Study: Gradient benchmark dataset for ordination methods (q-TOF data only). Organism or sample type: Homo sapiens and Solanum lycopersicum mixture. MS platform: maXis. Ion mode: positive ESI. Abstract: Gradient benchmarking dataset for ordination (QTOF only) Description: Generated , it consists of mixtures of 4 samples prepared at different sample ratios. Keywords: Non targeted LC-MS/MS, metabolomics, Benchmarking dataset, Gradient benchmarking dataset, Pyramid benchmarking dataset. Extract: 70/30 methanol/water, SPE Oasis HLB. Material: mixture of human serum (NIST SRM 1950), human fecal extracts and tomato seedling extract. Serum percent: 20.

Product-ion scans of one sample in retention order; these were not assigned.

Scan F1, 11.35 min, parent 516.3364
178.050	100
160.040	65
134.061	42
238.071	39
196.062	19
179.055	13
132.043	10
239.072	8
256.267	6
135.063	5

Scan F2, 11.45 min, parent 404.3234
120.081	100
166.085	19
121.084	8
150.956	7
119.952	6
199.026	5
121.062	5
113.058	4
117.959	4
151.979	4

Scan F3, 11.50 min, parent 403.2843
403.281	100
113.061	18
321.282	10
247.933	10
120.079	9
125.022	8
115.964	7
337.205	5
148.962	5
161.964	5

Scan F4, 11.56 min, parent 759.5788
403.282	100
379.280	21
404.285	17
381.293	8
380.284	6
405.294	2
191.144	2
379.194	2
275.203	2
125.019	1

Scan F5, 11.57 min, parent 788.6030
404.285	100
403.281	90
405.290	62
250.175	28
184.074	20
406.286	19
251.185	13
236.164	12
409.313	9
125.022	9

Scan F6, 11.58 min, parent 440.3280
440.325	100
158.034	23
305.282	12
199.073	3
159.036	2
160.053	2
306.286	2
176.046	1
176.980	1
422.308	1

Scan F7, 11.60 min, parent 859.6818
441.332	100
440.325	51
442.337	30
857.655	18
856.659	3
443.339	3
598.420	2
857.555	1
599.427	1

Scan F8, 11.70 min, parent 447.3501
151.075	100
191.106	39
165.091	37
149.097	18
205.122	16
150.070	11
177.088	11
152.080	10
400.336	8
189.095	8

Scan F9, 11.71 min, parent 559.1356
559.131	100
223.062	15
356.068	7
225.046	7
357.067	6
287.005	6
335.081	6
358.070	5
286.013	5
250.911	5

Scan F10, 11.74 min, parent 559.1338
559.131	100
287.006	6
301.063	6
223.064	6
225.054	4
300.057	4
357.070	3
226.048	3
227.042	3
355.069	3

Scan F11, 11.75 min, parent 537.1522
285.011	100
355.071	95
299.063	77
225.045	71
223.064	64
356.073	30
266.999	27
286.010	20
281.050	18
300.064	17

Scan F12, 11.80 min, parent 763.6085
379.281	100
407.313	51
380.285	23
408.316	13
250.180	4
355.261	3
381.291	2
409.320	2
403.280	2
125.019	2

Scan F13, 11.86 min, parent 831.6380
447.308	100
448.312	25
407.313	20
408.317	5
449.317	5
387.286	5
443.279	3
444.277	2
447.230	2
388.293	1

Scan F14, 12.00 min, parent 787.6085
405.297	100
406.304	23
785.478	13
184.074	7
407.303	6
401.298	3
403.290	3
402.311	2
365.149	2
536.292	2

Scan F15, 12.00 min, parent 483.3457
483.345	100
481.352	17
85.027	8
481.314	7
237.106	6
163.960	6
203.024	6
226.045	5
131.988	5
321.984	5

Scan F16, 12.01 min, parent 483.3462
483.345	100
481.362	10
98.072	6
171.015	6
228.218	6
263.903	5
187.007	5
298.141	5
204.007	5
97.067	5

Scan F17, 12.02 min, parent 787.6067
405.298	100
406.302	24
785.478	11
184.073	7
407.306	5
401.305	4
403.283	3
491.275	2
332.151	2
406.232	2

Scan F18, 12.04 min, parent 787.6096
405.298	100
406.299	25
785.476	16
184.076	7
407.304	7
363.150	2
447.325	2
125.023	2
360.322	2
525.498	2

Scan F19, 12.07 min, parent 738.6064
405.299	100
406.303	42
353.150	11
355.160	8
357.295	7
356.286	6
341.126	5
379.259	5
342.287	5
321.151	5

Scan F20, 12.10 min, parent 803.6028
405.297	100
421.294	93
406.302	31
422.296	24
184.075	5
407.307	5
423.301	5
361.273	3
521.195	3
421.220	3

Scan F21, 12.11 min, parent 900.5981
508.304	100
355.264	61
864.576	57
309.260	27
492.312	21
337.252	21
865.574	20
509.308	18
357.281	17
356.268	17

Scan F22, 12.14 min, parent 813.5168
813.513	100
519.290	20
535.291	14
184.074	7
520.301	6
405.295	5
337.276	5
421.287	4
433.330	4
262.244	3

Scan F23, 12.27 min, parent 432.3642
151.075	100
414.348	52
191.107	26
150.068	23
152.081	19
415.355	16
164.086	7
192.109	7
205.125	5
177.089	4

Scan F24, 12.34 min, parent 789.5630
789.562	100
787.550	79
407.313	73
184.070	11
408.312	9
787.451	8
365.131	7
397.267	6
395.260	5
771.552	5

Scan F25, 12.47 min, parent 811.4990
811.497	100
184.074	34
519.296	20
533.284	15
315.192	15
357.275	13
358.289	9
381.314	8
417.329	7
535.282	7

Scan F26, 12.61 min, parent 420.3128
136.041	100
420.308	74
110.062	16
108.046	13
402.300	11
137.045	10
376.319	9
154.040	8
403.314	6
138.057	6

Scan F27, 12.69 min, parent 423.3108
136.038	100
137.042	25
420.310	20
110.059	20
108.044	20
421.313	17
154.048	12
403.309	9
220.096	8
95.085	7

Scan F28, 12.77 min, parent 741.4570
741.453	100
491.266	30
629.435	9
492.265	8
339.187	6
306.276	6
209.083	5
217.195	5
225.047	5
287.172	4

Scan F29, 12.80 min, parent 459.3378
224.094	100
459.335	72
144.081	20
225.103	20
237.104	16
223.085	14
431.345	12
137.064	7
95.090	7
149.130	6

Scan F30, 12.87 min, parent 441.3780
177.164	100
287.235	89
149.094	77
235.171	67
137.130	66
173.140	60
215.184	58
189.164	58
133.103	54
236.171	54
